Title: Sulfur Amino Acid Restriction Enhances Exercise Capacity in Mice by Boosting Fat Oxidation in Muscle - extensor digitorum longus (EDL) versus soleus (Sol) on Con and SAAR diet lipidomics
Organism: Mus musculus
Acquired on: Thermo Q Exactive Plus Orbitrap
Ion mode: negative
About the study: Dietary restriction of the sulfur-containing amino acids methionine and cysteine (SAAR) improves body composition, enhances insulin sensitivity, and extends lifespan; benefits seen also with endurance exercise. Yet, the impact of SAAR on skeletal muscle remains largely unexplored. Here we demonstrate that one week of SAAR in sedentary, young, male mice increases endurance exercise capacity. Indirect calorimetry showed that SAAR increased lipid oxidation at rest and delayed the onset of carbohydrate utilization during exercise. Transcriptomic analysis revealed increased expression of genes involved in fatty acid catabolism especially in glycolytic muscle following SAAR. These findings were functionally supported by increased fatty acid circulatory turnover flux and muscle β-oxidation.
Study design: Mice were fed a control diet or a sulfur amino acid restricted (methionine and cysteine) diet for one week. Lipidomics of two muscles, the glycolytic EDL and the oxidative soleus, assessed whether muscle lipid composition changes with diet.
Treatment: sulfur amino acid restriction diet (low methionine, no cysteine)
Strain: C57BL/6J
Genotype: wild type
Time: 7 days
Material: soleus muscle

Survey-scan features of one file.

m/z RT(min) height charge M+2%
637.424 9.90 4.9e6 1 10
325.217 9.90 2.9e6 1 -
615.442 9.90 1.7e6 1 11
301.049 9.97 1.5e6 1 -
742.632 9.99 1.7e7 1 12
715.613 9.99 1.4e7 1 37
625.424 9.99 3.2e6 1 8
981.860 9.99 2.3e6 1 30
603.442 9.99 2.0e6 1 11
302.221 10.02 3.5e7 1 1
739.657 10.02 1.8e7 1 13
839.619 10.02 2.7e6 1 34
299.259 10.04 6.0e6 1 -
301.217 10.09 1.6e8 - -
759.626 10.09 6.8e7 1 14
762.600 10.09 4.8e7 1 13
735.582 10.09 3.9e7 1 36
253.217 10.09 2.8e7 1 1
859.587 10.09 6.5e6 1 24
383.220 10.09 5.7e6 1 4
953.829 10.09 1.4e6 1 31
745.610 10.09 1.4e6 1 15
610.409 10.18 1.2e6 1 9
372.291 10.20 1.4e6 1 -
281.249 10.20 1.2e6 1 -
423.385 10.32 1.0e7 1 4
453.395 10.32 2.0e6 1 5
241.217 10.34 2.7e7 1 1
327.233 10.44 4.1e7 1 3
409.236 10.44 1.3e6 1 -
279.233 10.48 9.4e7 1 2
361.236 10.48 2.5e6 1 -
661.469 10.55 2.0e6 1 14
242.176 10.55 1.5e6 1 -
437.400 10.58 1.6e6 1 -
315.233 10.58 1.2e6 1 -
381.229 10.60 1.8e7 1 6
441.250 10.60 1.2e7 1 5
417.205 10.60 4.2e6 1 37
763.465 10.60 1.4e6 1 29
